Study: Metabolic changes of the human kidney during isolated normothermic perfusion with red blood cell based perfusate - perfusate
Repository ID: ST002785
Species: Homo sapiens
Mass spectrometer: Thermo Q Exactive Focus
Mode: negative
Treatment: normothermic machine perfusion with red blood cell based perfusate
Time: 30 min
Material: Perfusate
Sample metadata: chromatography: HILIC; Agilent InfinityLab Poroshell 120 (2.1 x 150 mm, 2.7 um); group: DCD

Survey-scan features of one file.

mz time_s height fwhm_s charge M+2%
161.913 19 1.4e7 1 - -
121.029 19 1.4e6 1 1 -
185.060 19 1.4e6 1 1 -
115.921 19 1.4e6 1 - -
162.913 19 1.3e6 1 1 -
159.894 19 1.3e6 3 - -
213.055 19 1.2e6 1 1 20
305.081 19 1.1e6 1 1 -
262.818 19 7.2e5 1 1 26
229.050 19 6.3e5 1 1 -
159.919 19 6.0e5 1 - -
202.903 19 5.5e5 2 - -
151.040 19 5.0e5 1 - -
201.904 19 4.8e5 3 - -
165.935 19 4.7e5 1 - -
260.817 19 4.5e5 1 - -
163.912 19 3.8e5 1 - -
256.820 19 3.6e5 1 - -
362.743 19 3.5e5 1 1 40
206.906 19 3.3e5 2 - -
661.611 19 3.2e5 1 1 -
116.928 19 2.3e8 1 - -
248.973 19 5.5e7 1 1 -
216.853 19 4.2e7 2 - -
117.928 19 2.7e7 1 1 1
316.778 19 1.9e7 2 1 10
134.894 19 1.5e7 11 - -
114.934 19 1.1e7 1 - -
217.853 19 9.7e6 2 1 3
234.820 19 8.2e6 3 - -
416.704 19 7.8e6 2 1 16
118.926 19 7.0e6 1 1 1
212.075 19 6.8e6 73 - -
214.859 19 4.6e6 2 - -
136.892 19 4.3e6 11 - -
314.784 19 3.0e6 2 1 -
399.701 19 2.9e6 2 1 17
236.817 19 2.8e6 3 - -
218.852 19 2.3e6 1 1 -
158.939 19 2.2e6 9 - -
162.893 19 2.0e6 3 - -
516.629 19 2.0e6 1 - -
135.895 19 1.7e6 9 - -
235.820 19 1.6e6 3 - -
414.709 19 1.5e6 2 1 -
160.892 19 1.3e6 3 - -
73.029 19 1.3e6 92 - -
517.629 19 1.2e6 1 1 14
156.894 19 1.1e6 3 - -
107.923 19 1.1e6 1 - -
499.626 19 1.1e6 1 - -
232.825 19 8.7e5 3 - -
204.904 19 8.3e5 2 - -
132.900 19 8.0e5 11 - -
164.895 19 7.4e5 3 - -
158.893 19 7.1e5 2 - -
199.850 19 6.9e5 2 - -
260.860 19 6.7e5 1 1 -
185.924 19 6.7e5 1 - -
500.626 19 6.6e5 1 1 13
397.706 19 6.1e5 1 1 -
256.846 19 5.8e5 6 - -
237.817 19 5.8e5 3 - -
404.014 19 5.5e5 9 1 -
699.475 19 5.2e5 1 - -
139.932 19 4.9e5 1 - -
198.905 19 4.8e5 2 - -
137.892 19 4.7e5 8 - -
700.475 19 4.6e5 1 1 25
514.634 19 4.6e5 1 - -
215.859 19 4.5e5 2 - -
616.554 19 3.9e5 1 1 23
299.775 19 3.8e5 1 - -
183.934 19 3.8e5 17 - -
259.819 19 3.6e5 1 - -
319.776 19 3.3e5 2 - -
123.902 19 3.3e5 6 - -
599.551 19 3.2e5 1 - -
214.071 19 3.1e5 72 1 -
149.108 20 6.1e5 17 1 -
182.093 21 9.3e5 69 1 -
394.756 21 3.8e5 7 1 15
213.078 22 6.7e5 73 - -
147.093 23 1.1e6 71 1 -
160.935 23 1.4e6 14 - -
294.831 24 2.2e6 11 1 8
159.939 24 5.1e5 12 - -
82.030 28 2.1e6 71 1 -
166.054 28 4.6e5 12 - -
94.980 39 1.5e6 75 - -
195.906 42 4.1e5 63 - -
194.906 47 2.6e6 63 - -
133.077 58 4.1e5 71 - -
239.067 63 1.8e6 4 1 1
259.028 64 4.2e5 4 1 4
293.179 66 7.2e5 4 1 4
230.997 67 4.7e6 3 1 4
265.148 67 2.5e6 3 1 4
309.174 67 4.5e5 3 1 -
339.199 68 1.2e6 4 1 4
243.899 68 4.9e5 58 - -
117.004 68 4.5e5 71 - -
325.184 68 2.4e6 5 1 3
311.168 69 2.5e6 4 1 4
187.007 69 9.5e5 3 1 4
297.153 70 7.7e5 4 1 4
112.985 79 5.2e5 37 - -
230.997 83 2.3e6 12 - -
224.062 83 1.6e6 7 2 -
115.007 85 1.3e6 71 - -
187.007 85 6.4e5 10 1 -
205.160 86 4.2e5 15 - -
445.084 87 3.6e5 16 1 26
313.078 87 7.4e6 8 1 13
371.065 87 1.1e6 6 1 16
431.087 87 4.4e5 8 1 -
389.290 87 3.3e5 5 - -
166.040 87 1.3e6 8 - -
241.101 88 7.8e6 5 1 4
240.059 88 2.2e6 12 - -
241.056 88 1.9e6 12 - -
377.236 88 6.4e5 3 1 -
138.013 88 5.4e5 72 - -
298.046 88 4.1e5 6 - -
281.248 89 6.7e7 4 1 -
283.264 89 5.2e7 3 1 2
279.233 89 3.1e7 3 1 -
239.060 89 1.9e7 12 - -
165.041 89 1.4e7 8 1 6
223.028 89 6.4e6 6 - -
151.040 89 3.6e6 9 1 -
303.232 89 3.0e6 5 1 2
225.062 89 2.7e6 7 1 6
297.047 89 2.4e6 6 - -
269.248 89 1.6e6 3 1 -
373.045 89 1.6e6 4 1 16
327.232 89 9.8e5 5 1 -
149.009 89 8.8e5 8 - -
224.027 89 8.3e5 6 1 -
351.220 89 8.1e5 2 1 -
267.233 89 7.5e5 3 1 -
447.064 89 6.7e5 5 1 -
225.025 89 6.1e5 6 - -
301.217 89 5.7e5 4 1 -
315.057 89 5.3e5 4 - -
343.284 89 5.2e5 3 1 29
109.041 89 4.9e5 72 - -
305.248 89 4.8e5 5 1 -
341.269 89 4.7e5 4 1 48
309.279 89 4.6e5 5 1 -
243.899 89 4.6e5 1 - -
379.252 89 4.4e5 3 1 -
311.295 89 3.8e5 4 1 -
349.074 89 3.4e5 6 - -
389.076 89 3.3e5 5 1 32
421.281 89 3.2e5 2 - -
307.264 89 3.1e5 4 1 -
537.489 89 3.1e5 2 1 -
255.233 89 1.0e8 2 1 1
253.217 89 1.3e7 2 1 -
299.026 89 3.1e6 4 - -
277.217 89 2.9e6 2 1 -
315.254 89 1.4e6 2 1 21
241.039 89 1.1e6 5 - -
149.072 89 7.6e5 72 1 -
163.087 89 7.1e5 72 1 -
300.025 89 5.6e5 4 - -
301.022 89 4.4e5 3 - -
375.024 89 3.7e5 4 1 20
511.473 89 3.6e5 2 1 -
337.235 89 3.2e5 2 - -
254.371 89 1.0e8 2 1 1
253.365 89 2.4e7 2 - -
227.201 89 7.9e6 2 1 -
277.144 89 5.4e6 2 1 -
314.392 89 3.4e6 2 1 8
252.359 89 3.0e6 2 - -
225.007 89 2.4e6 3 - -
241.217 89 1.9e6 2 1 -
313.386 89 7.3e5 2 - -
510.611 89 6.7e5 2 1 -
241.144 89 6.1e5 3 1 -
327.253 89 6.0e5 2 1 -
356.171 89 5.4e5 2 1 -
250.112 89 5.2e5 2 - -
350.358 89 5.2e5 2 - -
213.186 89 4.4e5 2 - -
509.749 89 4.3e5 1 - -
301.238 89 4.3e5 3 1 -
301.005 89 4.1e5 2 - -
226.007 89 3.4e5 3 - -
251.352 89 3.3e5 2 - -
293.175 90 8.1e6 2 1 -
171.139 90 4.2e6 2 1 -
199.170 90 3.5e6 2 1 -
297.243 90 1.4e6 2 1 -
225.186 90 9.5e5 2 1 -
201.149 90 7.8e5 2 - -
271.228 90 6.8e5 2 1 -
171.102 90 5.9e5 3 1 -
185.154 90 5.6e5 2 - -
595.494 90 5.6e5 2 1 -
300.376 90 4.6e5 2 - -
199.134 90 4.4e5 2 - -
269.212 90 4.3e5 2 1 -
336.374 90 3.9e5 2 - -
548.182 90 3.9e5 2 - -
467.374 90 3.7e5 2 1 -
299.259 90 3.7e5 2 1 -
593.478 90 3.7e5 2 1 -
236.105 90 3.6e5 2 - -
215.129 90 3.5e5 2 - -
398.486 90 3.3e5 2 - -
221.154 90 3.1e5 2 - -
157.123 90 8.7e6 2 1 -
187.134 90 5.7e6 2 1 -
516.156 90 2.9e6 3 1 3
129.056 90 2.7e6 3 1 -
169.123 90 8.3e5 2 1 -
185.118 90 4.8e5 3 - -
167.020 90 4.6e5 3 - -
113.097 90 4.5e5 3 - -
151.051 90 3.5e5 8 - -
166.054 91 1.2e6 16 1 -
133.050 91 3.8e5 16 - -
141.017 91 7.4e6 19 - -
346.099 91 5.1e6 14 1 7
286.078 91 1.9e6 13 - -
166.983 91 3.1e5 85 - -
123.902 92 3.3e5 18 - -
84.009 93 4.9e5 15 - -
155.874 93 5.7e5 14 - -
142.020 93 3.1e5 19 - -
157.087 96 1.2e6 2 - -
113.097 96 5.6e5 6 1 -
120.038 97 5.3e5 42 - -
185.118 97 4.3e5 7 - -
159.102 98 4.6e7 6 1 -
89.024 100 4.6e5 33 - -
146.966 102 2.2e6 24 - -
243.899 102 1.0e6 5 - -
245.895 102 3.8e5 5 - -
216.880 104 3.9e5 8 - -
132.868 105 7.1e5 21 - -
134.865 105 4.4e5 20 - -
191.858 105 4.2e5 7 - -
189.861 107 5.5e5 7 - -
134.895 109 1.0e7 10 - -
136.892 109 3.0e6 10 - -
135.895 109 1.1e6 10 - -
132.900 109 5.7e5 10 - -
115.007 113 1.2e6 21 - -
117.004 113 4.4e5 99 - -
182.093 114 6.9e5 89 - -
169.017 114 3.2e5 28 - -
172.958 115 6.0e5 7 - -
108.996 115 3.7e5 7 - -
132.923 115 3.4e5 9 - -
115.921 115 2.5e6 12 1 3
130.944 115 1.7e6 12 - -
155.002 116 5.8e6 9 1 -
121.031 117 5.0e5 8 1 -
165.019 117 1.4e6 34 - -
239.095 117 1.2e6 8 1 3
255.090 117 3.2e5 8 - -
311.168 118 5.1e5 8 1 -
325.184 119 4.9e5 8 1 5
117.928 119 1.8e6 9 - -
114.934 119 6.9e5 9 - -
118.927 119 4.2e5 9 - -
281.248 120 1.2e7 4 1 -
377.236 120 6.6e5 4 1 -
303.232 120 4.1e5 4 1 -
279.233 120 5.7e6 3 1 -
379.252 120 1.4e6 3 1 -
80.917 120 7.2e5 9 - -
224.062 120 4.1e5 5 2 -
111.020 120 3.8e5 9 - -
317.225 120 3.2e5 3 1 28
345.281 120 3.2e5 3 1 -
375.220 120 3.1e5 3 1 -
283.264 120 2.5e7 3 1 2
116.928 120 1.5e7 9 - -
87.009 120 2.5e6 9 1 -
269.248 120 9.6e5 3 1 -
78.919 120 6.3e5 9 - -
319.240 120 5.7e5 3 1 33
277.217 120 5.1e5 3 1 -
267.233 120 3.6e5 3 1 -
255.233 121 5.6e7 3 1 1
253.217 121 4.5e6 3 1 -
351.220 121 2.9e6 2 1 2
317.250 121 7.3e5 2 1 -
291.209 121 6.5e5 2 1 29
119.947 121 5.4e5 20 - -
225.007 121 3.9e5 3 - -
136.034 121 3.7e5 9 - -
254.371 121 2.8e7 2 1 1
253.365 121 6.4e6 2 - -
241.217 121 2.0e6 2 1 -
350.358 121 1.3e6 2 1 -
151.051 121 1.2e6 3 1 -
252.358 121 8.0e5 2 - -
314.392 121 7.4e5 2 1 53
315.254 121 6.1e5 2 1 -
330.918 121 3.8e5 12 1 39
349.352 121 3.3e5 2 - -
227.201 121 4.5e6 2 1 -
94.980 121 1.2e6 9 - -
130.957 121 7.1e5 9 - -
225.186 121 3.4e5 2 1 -
115.040 121 3.3e5 10 - -
322.055 122 2.8e6 11 1 40
199.170 122 1.2e6 3 1 -
297.243 122 3.3e5 3 - -
277.144 122 1.2e6 2 1 -
157.123 123 1.1e7 3 1 -
171.139 123 1.9e6 3 1 -
129.056 124 4.3e6 5 1 -
203.129 124 1.9e6 4 1 13
293.175 124 1.6e6 4 1 -
169.123 124 6.1e5 4 1 -
329.152 124 4.9e5 4 1 36
143.107 124 2.8e8 4 1 -
225.110 124 9.5e5 4 1 -
287.222 124 9.4e5 3 1 -
193.108 124 4.9e5 4 1 -
120.038 124 3.3e5 1 - -
115.007 126 9.6e5 2 - -
185.118 126 4.3e5 22 1 -
129.092 129 8.6e5 9 1 -
194.906 130 2.2e6 66 - -
141.092 131 6.9e6 12 1 -
113.097 132 3.9e5 29 - -
187.134 136 1.6e6 18 1 -
300.049 136 6.4e5 23 - -
115.076 138 1.7e6 21 - -
136.034 138 3.3e5 10 - -
255.055 138 1.3e6 23 - -
299.045 142 6.4e6 24 - -
134.865 158 5.2e5 72 - -
197.076 162 3.5e5 39 1 -
195.079 162 1.1e6 40 - -
173.005 172 5.5e5 21 - -
171.008 176 2.1e6 22 - -
281.036 178 4.0e5 22 - -
279.039 182 1.4e6 22 - -
516.155 184 1.1e6 30 - -
552.132 184 9.6e5 28 1 35
121.029 185 7.0e5 26 1 -
172.011 192 3.7e5 28 - -
135.031 193 2.7e7 29 1 -
171.008 193 6.8e6 29 - -
151.026 193 4.4e6 29 - -
173.005 193 2.3e6 29 - -
92.025 194 3.7e5 26 - -
92.928 196 1.4e6 115 - -
125.946 199 5.0e5 44 - -
144.970 199 9.5e5 39 - -
89.970 199 7.5e5 45 - -
208.934 200 5.2e5 63 - -
195.976 201 1.7e6 37 - -
193.979 201 1.2e6 36 - -
197.973 201 8.2e5 37 - -
142.973 201 2.8e6 43 - -
140.976 201 2.6e6 44 - -
70.946 201 1.6e6 52 - -
72.943 201 1.3e6 51 - -
94.925 203 9.1e5 114 - -
123.949 203 5.1e5 44 - -
252.941 205 4.6e5 52 - -
87.972 205 9.5e5 47 - -
198.954 206 4.1e5 41 - -
330.918 206 4.2e5 47 - -
164.839 213 8.3e5 91 - -
162.842 213 8.2e5 92 - -
166.835 213 3.7e5 90 - -
158.939 213 9.2e5 66 - -
303.050 215 4.1e5 19 1 -
220.971 215 6.4e5 73 - -
148.028 218 6.1e6 31 - -
150.025 218 2.1e6 31 1 -
96.970 218 1.3e6 132 - -
174.964 218 6.8e5 13 1 33
98.967 218 4.7e5 130 - -
159.939 219 4.7e5 108 - -
160.935 220 1.7e6 32 - -
131.035 221 3.5e5 14 - -
131.071 225 5.5e6 22 1 -
135.971 232 4.1e5 120 - -
146.046 234 3.6e5 56 - -
136.892 235 4.7e6 60 - -
134.895 235 1.6e7 141 - -
137.892 235 4.2e5 53 - -
132.900 236 9.2e5 57 - -
175.047 237 4.6e5 31 1 -
135.894 238 1.7e6 59 - -
112.051 239 1.5e7 32 - -
113.055 240 6.3e5 31 - -
119.947 243 4.7e5 63 - -
